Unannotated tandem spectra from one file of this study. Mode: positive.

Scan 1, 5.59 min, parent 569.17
**large (> 25 %)** 365.160, 389.191, 509.246, 550.331, 551.274
**medium (5–25 %)** 226.209, 407.134, 437.297, 453.293, 455.310, 524.478, 552.246, 559.047, 559.987

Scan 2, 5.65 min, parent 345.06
**large (> 25 %)** 129.148, 147.178, 213.173, 228.152, 255.214, 264.063, 270.156, 310.187, 326.170, 327.264, 328.263, 335.026, 336.008, 336.905

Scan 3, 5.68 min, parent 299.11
**large (> 25 %)** 195.188, 213.080
**medium (5–25 %)** 136.053, 271.208, 281.186
**small (≤ 5 %)** 127.048, 209.080, 211.133, 214.253, 225.221, 239.120, 253.144, 280.192, 282.190

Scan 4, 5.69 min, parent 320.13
**large (> 25 %)** 204.245, 261.190, 301.200, 302.311, 303.228, 311.090
**medium (5–25 %)** 185.155, 229.253, 260.133, 273.265, 274.316, 310.281, 312.025, 313.296

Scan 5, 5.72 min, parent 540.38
**large (> 25 %)** 411.255, 521.192, 522.296, 523.251, 530.042, 531.080, 532.028
**medium (5–25 %)** 197.088, 408.336, 409.363, 426.224, 496.306, 497.246, 524.333

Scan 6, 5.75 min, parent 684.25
**large (> 25 %)** 568.282, 664.773, 665.411, 666.382, 667.323, 674.119
**medium (5–25 %)** 554.349, 555.308, 569.295, 570.396, 623.337, 640.432, 647.361, 668.410

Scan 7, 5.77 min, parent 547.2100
**large (> 25 %)** 528.333, 529.353, 530.315, 537.170, 538.066
**medium (5–25 %)** 400.334, 415.363, 417.397, 418.327, 427.367, 433.188, 435.296, 502.322, 511.273

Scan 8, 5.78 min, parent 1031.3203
**large (> 25 %)** 870.338, 972.370, 1014.378, 1015.470
**medium (5–25 %)** 351.419, 527.281, 528.273, 904.457, 971.130, 973.307, 974.236, 989.339, 992.005, 1016.279

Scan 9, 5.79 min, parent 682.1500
**large (> 25 %)** 527.228, 662.629, 663.375, 664.378, 665.349, 672.517
**medium (5–25 %)** 528.208, 552.405, 566.420, 567.414, 637.308, 638.317, 671.905, 673.374

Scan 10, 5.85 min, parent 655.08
**large (> 25 %)** 539.401, 610.458, 635.525, 636.420, 637.317, 638.281, 644.719, 645.602
**medium (5–25 %)** 508.353, 525.379, 526.394, 540.357, 541.409, 596.276

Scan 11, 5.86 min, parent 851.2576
**large (> 25 %)** 510.284, 527.245, 528.305, 672.253, 690.330, 792.238
**medium (5–25 %)** 347.180, 509.263, 671.302, 689.283, 691.444, 793.321, 834.444, 835.454

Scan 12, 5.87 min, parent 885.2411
**large (> 25 %)** 544.263, 772.386, 843.494, 844.513, 867.464, 868.440, 869.390, 870.467
**medium (5–25 %)** 459.318, 545.195, 689.440, 841.654, 851.505, 871.527

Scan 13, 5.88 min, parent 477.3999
**large (> 25 %)** 458.293, 459.294
**medium (5–25 %)** 263.220, 329.232, 345.255, 348.185, 359.341, 361.310, 365.128, 432.332, 440.393, 441.256, 460.218, 468.521

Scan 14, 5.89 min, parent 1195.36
**large (> 25 %)** 1014.435, 1032.396, 1133.606, 1134.337, 1176.370
**medium (5–25 %)** 689.293, 690.519, 869.276, 1031.356, 1033.335, 1135.380, 1175.409, 1177.545, 1178.520

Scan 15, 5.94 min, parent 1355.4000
**large (> 25 %)** 1029.293, 1191.377, 1192.381, 1293.350, 1294.316, 1295.357
**medium (5–25 %)** 867.318, 1011.302, 1030.362, 1031.286, 1173.296, 1174.424, 1193.429, 1296.511

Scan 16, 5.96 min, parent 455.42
**large (> 25 %)** 244.208, 341.281, 436.336, 437.311, 438.245, 446.457
**medium (5–25 %)** 229.207, 323.206, 325.226, 337.350, 338.313, 342.335, 439.317, 444.692

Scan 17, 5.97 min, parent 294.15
**large (> 25 %)** 118.150, 129.118, 247.201, 275.195, 276.269, 277.249, 285.339
**medium (5–25 %)** 140.044, 175.202, 176.215, 233.164, 234.213, 249.136, 257.948

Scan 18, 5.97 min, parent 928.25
**large (> 25 %)** 885.501, 908.827, 909.563, 910.490, 911.494, 912.498
**medium (5–25 %)** 533.440, 585.349, 840.930, 851.319, 866.277, 883.462, 884.514, 892.440

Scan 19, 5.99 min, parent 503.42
**large (> 25 %)** 371.231, 389.366, 484.378, 485.386, 486.354, 493.262, 494.154, 495.096
**medium (5–25 %)** 288.290, 385.199, 387.300, 458.322, 468.261, 487.425

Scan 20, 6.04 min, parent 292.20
**large (> 25 %)** 118.155, 231.097, 273.169, 274.206, 275.180
**medium (5–25 %)** 129.094, 175.214, 216.232, 245.161, 246.171, 247.272, 256.046, 263.113, 268.304

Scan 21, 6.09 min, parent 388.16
**large (> 25 %)** 129.144, 242.160, 260.316, 369.200, 370.292, 371.287, 379.117
**medium (5–25 %)** 166.064, 270.262, 271.224, 274.295, 288.284, 352.332, 379.962

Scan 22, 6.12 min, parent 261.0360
**large (> 25 %)** 129.079, 148.119, 242.224, 243.213
**medium (5–25 %)** 132.154, 147.139, 171.202, 214.191, 225.181, 244.145
**small (≤ 5 %)** 214.980, 230.897, 238.153, 246.298

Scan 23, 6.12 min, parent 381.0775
**large (> 25 %)** 159.105, 324.052, 362.244, 363.161, 364.272, 370.935, 372.067, 373.046
**medium (5–25 %)** 249.090, 321.300, 333.952, 338.261, 360.106, 369.819

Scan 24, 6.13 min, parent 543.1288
**large (> 25 %)** 321.198, 363.265, 428.252, 498.300, 524.453, 525.390, 526.367, 533.300, 534.123, 534.997
**medium (5–25 %)** 381.226, 410.362, 411.087, 415.436

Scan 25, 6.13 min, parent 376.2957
**large (> 25 %)** 147.122, 243.099, 260.199, 357.301, 358.284, 359.271, 366.388
**medium (5–25 %)** 129.091, 213.137, 226.189, 228.172, 258.299, 264.040, 345.215

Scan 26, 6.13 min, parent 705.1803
**large (> 25 %)** 543.190, 588.366, 590.282, 660.256, 661.257, 685.533, 686.469, 687.381, 688.406, 694.750
**medium (5–25 %)** 525.215, 645.235, 646.443, 668.466

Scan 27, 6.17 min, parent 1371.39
**large (> 25 %)** 1014.343, 1207.449, 1309.290, 1326.297, 1349.140, 1351.433, 1352.513, 1353.395, 1354.226, 1360.562
**medium (5–25 %)** 866.235, 1127.149, 1320.156, 1325.552

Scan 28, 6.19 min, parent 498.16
**large (> 25 %)** 385.288, 479.290, 480.241, 481.298, 488.114, 489.003
**medium (5–25 %)** 269.219, 350.317, 351.219, 366.230, 369.256, 384.207, 440.237, 462.247

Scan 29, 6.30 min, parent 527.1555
**large (> 25 %)** 347.201, 365.203, 467.227, 509.205
**medium (5–25 %)** 348.283, 366.118, 468.216, 510.275
**small (≤ 5 %)** 185.159, 203.163, 305.320, 407.267, 437.299, 518.000

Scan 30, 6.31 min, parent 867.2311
**large (> 25 %)** 705.290, 807.235, 808.224, 847.560, 848.568, 849.456
**medium (5–25 %)** 525.190, 543.257, 687.206, 706.398, 737.458, 738.436, 822.376, 850.364

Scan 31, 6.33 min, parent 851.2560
**large (> 25 %)** 509.252, 527.265, 671.255, 689.264, 791.273
**medium (5–25 %)** 347.287, 365.260, 510.367, 528.240, 672.332, 690.279, 731.316, 792.235, 833.362

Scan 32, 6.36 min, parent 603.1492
**large (> 25 %)** 584.390, 585.372, 586.382, 593.177, 594.207
**medium (5–25 %)** 456.297, 471.377, 472.363, 474.299, 485.269, 488.239, 489.242, 527.177, 567.391

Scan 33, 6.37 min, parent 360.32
**large (> 25 %)** 129.131, 147.110, 213.197, 228.141, 324.398, 325.191, 341.220, 342.243, 343.295, 351.248
**medium (5–25 %)** 227.145, 229.105, 242.249, 344.393

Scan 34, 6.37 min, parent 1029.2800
**large (> 25 %)** 867.268, 969.280
**medium (5–25 %)** 687.118, 705.257, 849.378, 970.399, 1010.594, 1011.487
**small (≤ 5 %)** 543.319, 645.259, 807.479, 868.257, 909.332, 1012.462

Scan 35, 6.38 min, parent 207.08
**large (> 25 %)** 122.156, 189.082
**medium (5–25 %)** 105.135, 123.128, 190.173
**small (≤ 5 %)** 129.158, 146.844, 158.198, 160.195, 165.807, 179.149, 186.197, 192.963, 197.216

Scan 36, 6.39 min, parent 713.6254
**large (> 25 %)** 527.157, 597.538, 694.339, 695.393, 696.405, 703.716
**medium (5–25 %)** 543.104, 581.387, 584.419, 592.150, 598.528, 668.513, 669.386, 702.788

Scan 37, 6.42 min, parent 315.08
**large (> 25 %)** 296.255, 297.216, 298.224
**medium (5–25 %)** 129.167, 147.186, 185.100, 217.237, 229.165, 251.180, 253.882, 270.327, 280.267, 307.380, 308.350

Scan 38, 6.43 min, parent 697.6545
**large (> 25 %)** 527.151, 678.398, 679.387, 680.326
**medium (5–25 %)** 445.274, 528.206, 565.180, 568.318, 581.381, 636.481, 652.391, 653.413, 687.358, 688.149

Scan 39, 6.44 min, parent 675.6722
**large (> 25 %)** 656.323, 657.377, 658.409, 666.207
**medium (5–25 %)** 527.321, 528.314, 546.286, 557.379, 630.475, 631.373, 639.393, 659.403, 665.188, 666.907

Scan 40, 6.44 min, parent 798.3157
**large (> 25 %)** 325.114, 486.997, 779.353, 780.393, 781.416
**medium (5–25 %)** 625.193, 665.214, 669.453, 683.420, 684.594, 754.418, 762.387, 769.413, 788.160

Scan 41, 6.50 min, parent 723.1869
**large (> 25 %)** 594.333, 678.285, 704.479, 705.423, 706.418, 713.095
**medium (5–25 %)** 576.355, 591.293, 593.355, 595.308, 607.343, 608.398, 679.338, 703.808

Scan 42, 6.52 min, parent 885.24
**large (> 25 %)** 543.216, 841.545, 865.589, 866.414, 867.558, 868.591
**medium (5–25 %)** 737.488, 755.404, 757.409, 771.543, 840.446, 842.367, 849.449, 869.603

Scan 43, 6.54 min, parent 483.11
**large (> 25 %)** 369.292, 464.308, 465.271, 474.028
**medium (5–25 %)** 140.171, 268.165, 351.248, 354.168, 367.281, 438.301, 439.336, 447.367, 466.364, 473.076

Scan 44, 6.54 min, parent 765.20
**large (> 25 %)** 689.252, 690.223, 720.460, 746.379, 747.403, 748.339
**medium (5–25 %)** 617.458, 635.469, 636.446, 649.335, 705.353, 721.452, 728.259, 729.332

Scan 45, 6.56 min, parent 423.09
**large (> 25 %)** 338.289, 386.269, 404.233, 405.267, 414.028
**medium (5–25 %)** 242.203, 260.305, 339.387, 365.258, 368.290, 387.262, 406.228, 413.176, 414.811

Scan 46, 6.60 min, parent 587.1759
**large (> 25 %)** 542.469, 568.354, 569.344, 570.367, 577.212, 578.110
**medium (5–25 %)** 440.278, 458.397, 471.251, 472.231, 473.348, 474.310, 527.450, 551.320

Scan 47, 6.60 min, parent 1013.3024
**large (> 25 %)** 509.237, 527.278, 671.286, 689.275, 833.358, 851.302, 852.302, 953.405, 954.379
**medium (5–25 %)** 690.404, 791.329, 834.370, 893.337, 995.388

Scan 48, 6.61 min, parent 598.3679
**large (> 25 %)** 426.174, 579.352, 580.264, 581.296, 589.076
**medium (5–25 %)** 426.979, 469.315, 482.350, 483.317, 516.165, 553.304, 554.301, 567.609, 588.279

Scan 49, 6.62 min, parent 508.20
**large (> 25 %)** 166.218, 311.284, 328.383, 345.298, 347.261, 489.276, 490.297, 498.074, 499.083
**medium (5–25 %)** 310.201, 343.159, 426.159, 471.289, 491.261

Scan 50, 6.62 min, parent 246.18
**large (> 25 %)** 146.184, 228.243, 229.138
**medium (5–25 %)** 147.113, 189.237, 230.288
**small (≤ 5 %)** 148.182, 154.190, 157.100, 158.166, 171.165, 185.216, 199.160, 200.174

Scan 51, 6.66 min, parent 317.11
**large (> 25 %)** 129.120, 147.167, 196.227, 217.228, 298.210, 299.181, 300.129, 307.852, 308.857, 310.264
**medium (5–25 %)** 185.225, 227.111, 228.100, 272.290

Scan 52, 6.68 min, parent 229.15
**large (> 25 %)** 116.070, 211.166
**medium (5–25 %)** 70.099, 169.088, 183.201, 212.170
**small (≤ 5 %)** 114.103, 129.075, 159.202, 166.089, 168.146, 184.215, 210.158, 213.078

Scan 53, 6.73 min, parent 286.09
**large (> 25 %)** 208.173, 212.102, 226.237, 227.281, 257.122, 267.228, 268.240, 269.230
**medium (5–25 %)** 185.145, 240.162, 251.198, 252.258, 276.103, 276.968

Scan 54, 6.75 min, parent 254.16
**large (> 25 %)** 194.128, 195.138, 237.281
**small (≤ 5 %)** 166.181, 182.230, 208.201, 209.258, 212.203, 220.221, 235.223, 244.832, 248.022

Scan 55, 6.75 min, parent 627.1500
**large (> 25 %)** 511.416, 512.514, 582.351, 583.392, 608.228, 609.332, 610.337, 617.105
**medium (5–25 %)** 497.269, 498.283, 565.528, 566.519, 584.379, 611.343

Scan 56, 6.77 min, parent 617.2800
**large (> 25 %)** 557.253, 558.271, 598.312, 599.367, 600.375, 607.742
**medium (5–25 %)** 470.456, 485.367, 499.334, 501.337, 502.426, 503.435, 572.278, 581.289

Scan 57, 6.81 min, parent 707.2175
**large (> 25 %)** 365.161
**medium (5–25 %)** 687.436, 688.414, 689.404, 690.410
**small (≤ 5 %)** 590.356, 591.395, 592.382, 594.385, 646.335, 662.482, 663.392, 696.770, 697.593

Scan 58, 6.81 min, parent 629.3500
**large (> 25 %)** 513.305, 516.370, 570.471, 610.375, 611.465, 612.433, 619.180, 620.147
**medium (5–25 %)** 482.289, 500.305, 514.292, 515.335, 569.323, 593.331

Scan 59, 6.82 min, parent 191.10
**large (> 25 %)** 173.155
**medium (5–25 %)** 74.070, 86.096, 122.110, 128.168, 131.149, 144.118, 147.149, 172.135, 174.169
**small (≤ 5 %)** 123.067, 155.140, 162.952, 181.882

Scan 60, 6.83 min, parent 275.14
**large (> 25 %)** 157.127, 256.106, 257.180, 258.134
**medium (5–25 %)** 129.116, 147.178, 156.057, 199.204, 214.240, 229.212, 230.243, 239.241, 240.108, 259.242

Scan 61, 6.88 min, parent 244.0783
**large (> 25 %)** 185.172, 226.201, 227.249
**medium (5–25 %)** 147.168, 197.244, 198.231, 209.047, 215.254, 225.177
**small (≤ 5 %)** 86.042, 130.113, 171.180, 214.108, 223.235

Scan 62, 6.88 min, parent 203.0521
**large (> 25 %)** 143.155, 157.195, 175.153, 183.112, 185.116
**medium (5–25 %)** 84.102, 156.141, 172.080, 173.134, 179.183, 182.196, 184.165, 186.156, 192.092

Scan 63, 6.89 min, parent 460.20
**large (> 25 %)** 402.141, 441.301, 442.318, 443.462
**medium (5–25 %)** 244.210, 245.198, 329.185, 331.262, 344.321, 345.320, 346.225, 360.291, 388.228, 424.293

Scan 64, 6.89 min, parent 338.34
**large (> 25 %)** 303.341, 319.207, 320.759, 330.102
**medium (5–25 %)** 209.232, 226.262, 240.266, 251.115, 254.269, 257.171, 268.290, 322.367, 328.294, 328.952

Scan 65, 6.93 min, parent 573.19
**large (> 25 %)** 401.282, 469.164, 487.296, 554.275, 555.327, 556.292, 563.129, 563.933
**medium (5–25 %)** 383.200, 425.354, 444.386, 458.263, 512.335, 529.400

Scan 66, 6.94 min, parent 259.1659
**large (> 25 %)** 104.096, 129.112, 213.174, 214.160, 222.215, 240.214, 241.223, 242.275
**medium (5–25 %)** 140.124, 141.130, 185.201, 199.166, 200.166, 223.200

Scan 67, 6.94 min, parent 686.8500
**large (> 25 %)** 572.337, 641.257, 642.497, 643.443, 667.383, 668.347, 669.369, 676.704
**medium (5–25 %)** 434.302, 539.355, 557.418, 558.362, 571.360, 677.580

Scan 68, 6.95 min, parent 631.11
**large (> 25 %)** 516.379, 612.329, 613.383, 621.507
**medium (5–25 %)** 484.378, 499.377, 502.359, 515.386, 517.390, 586.302, 587.401, 595.326, 614.385, 620.793

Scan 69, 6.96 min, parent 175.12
**large (> 25 %)** 116.125, 130.128, 157.103, 158.101
**medium (5–25 %)** 70.073, 165.157
**small (≤ 5 %)** 114.128, 118.135, 128.168, 132.084, 147.159, 165.971

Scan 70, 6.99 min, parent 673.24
**large (> 25 %)** 510.328, 628.306, 629.388, 654.328, 655.304, 656.355, 663.221, 664.246
**medium (5–25 %)** 509.291, 526.290, 541.404, 544.301, 557.361, 558.261

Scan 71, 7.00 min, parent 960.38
**large (> 25 %)** 324.963, 487.038, 648.818, 829.381, 845.652, 940.375, 941.516, 942.471, 943.506
**medium (5–25 %)** 916.306, 917.340, 928.411, 929.513, 944.419

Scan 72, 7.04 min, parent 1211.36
**large (> 25 %)** 705.263, 706.345, 1140.947, 1142.471, 1166.276, 1179.376, 1180.440, 1181.305, 1191.442, 1192.599, 1193.541, 1194.358
**medium (5–25 %)** 1190.229, 1195.632

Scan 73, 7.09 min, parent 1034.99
**large (> 25 %)** 915.241, 991.542, 999.539, 1005.440, 1012.243, 1015.609, 1016.472, 1017.406, 1018.245
**medium (5–25 %)** 753.004, 791.390, 890.660, 990.568, 994.561

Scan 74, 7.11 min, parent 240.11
**large (> 25 %)** 166.165, 182.056, 193.093, 195.088, 221.131, 222.105, 223.094
**medium (5–25 %)** 111.126, 153.154, 194.119, 196.238, 198.091, 204.186, 204.973

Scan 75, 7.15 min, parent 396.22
**large (> 25 %)** 377.256, 378.257, 379.207, 386.111, 387.167, 387.964
**medium (5–25 %)** 251.292, 267.221, 268.112, 284.253, 298.254, 351.188, 353.274, 380.144

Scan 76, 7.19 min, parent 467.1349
**large (> 25 %)** 338.278, 351.250, 353.375, 407.341, 422.273, 448.263, 449.233, 450.244, 457.131, 458.043
**medium (5–25 %)** 304.266, 347.257, 421.469, 431.259

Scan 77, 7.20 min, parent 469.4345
**large (> 25 %)** 450.301, 451.247, 452.292, 460.493
**medium (5–25 %)** 322.276, 339.358, 340.310, 355.247, 369.290, 409.345, 410.770, 424.425, 425.377, 433.261

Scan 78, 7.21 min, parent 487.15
**large (> 25 %)** 245.098, 355.332, 371.220, 401.175, 442.303, 468.287, 469.284, 470.402, 477.176, 478.139, 479.047
**medium (5–25 %)** 359.373, 372.264, 456.277

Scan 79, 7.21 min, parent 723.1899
**large (> 25 %)** 681.456, 706.289, 707.359, 708.416, 709.486
**medium (5–25 %)** 382.155, 482.511, 578.409, 597.294, 609.455, 611.410, 689.496, 716.116, 717.042

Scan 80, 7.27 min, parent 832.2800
**large (> 25 %)** 487.369, 509.346, 555.261, 641.405, 659.371, 671.308, 727.262, 745.507, 813.334, 814.225, 815.101, 821.841
**medium (5–25 %)** 573.155, 787.586

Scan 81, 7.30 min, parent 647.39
**large (> 25 %)** 527.139, 533.382, 588.305, 602.301, 628.327, 629.269, 630.298, 637.155
**medium (5–25 %)** 517.326, 518.373, 532.367, 589.097, 603.238, 631.368

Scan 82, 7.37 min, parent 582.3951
**large (> 25 %)** 563.305, 564.279, 565.289, 572.647, 573.602
**medium (5–25 %)** 435.224, 453.392, 466.323, 467.472, 468.342, 524.116, 537.333, 538.346, 551.168

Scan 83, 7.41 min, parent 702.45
**large (> 25 %)** 527.271, 580.087, 659.469, 683.289, 684.413, 685.395, 692.158, 693.182
**medium (5–25 %)** 570.306, 573.283, 586.449, 588.391, 657.394, 658.345

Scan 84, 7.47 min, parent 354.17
**large (> 25 %)** 263.138, 264.231, 272.027, 335.243, 336.240, 337.237, 344.116, 344.965, 345.786
**medium (5–25 %)** 221.092, 254.229, 267.269, 273.055, 324.276

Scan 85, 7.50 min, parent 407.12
**large (> 25 %)** 203.113, 347.213, 388.287, 389.227
**medium (5–25 %)** 226.169, 245.203, 289.337, 317.252, 348.263, 370.328, 371.187, 390.210, 398.335, 398.991

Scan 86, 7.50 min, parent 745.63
**large (> 25 %)** 527.376, 555.354, 616.409, 631.341, 687.329, 702.296, 726.388, 727.469, 728.344
**medium (5–25 %)** 487.395, 569.122, 598.985, 682.998, 700.498

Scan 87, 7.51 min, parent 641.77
**large (> 25 %)** 525.394, 596.402, 622.396, 623.415, 624.320, 631.578
**medium (5–25 %)** 467.091, 494.314, 509.283, 511.382, 512.301, 527.294, 597.379, 605.345

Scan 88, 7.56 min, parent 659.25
**large (> 25 %)** 383.248, 469.266, 487.219, 555.386, 573.167, 640.354, 641.384, 642.366, 649.079, 650.156
**medium (5–25 %)** 401.335, 530.331, 543.321, 544.237

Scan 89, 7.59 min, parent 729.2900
**large (> 25 %)** 527.378, 601.405, 684.506, 686.179, 710.577, 711.506, 712.516, 713.533
**medium (5–25 %)** 453.416, 557.222, 609.149, 625.233, 685.457, 708.149

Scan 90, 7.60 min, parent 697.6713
**large (> 25 %)** 527.289, 655.368, 680.329, 681.396, 682.343, 689.640
**medium (5–25 %)** 567.296, 570.223, 583.403, 584.469, 654.319, 656.421, 688.878, 690.575

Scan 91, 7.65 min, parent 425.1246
**large (> 25 %)** 237.094, 245.150, 266.152, 406.269, 407.165, 415.142, 416.108
**medium (5–25 %)** 203.229, 277.170, 310.316, 312.246, 367.031, 389.172, 408.260

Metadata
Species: Bacillus
Mass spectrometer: LTQ FT
Run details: method: nanoDESI LTQ FT; material: bacterial colony
Data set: MS/MS networking guided analysis of molecule and gene cluster families - Figure 1
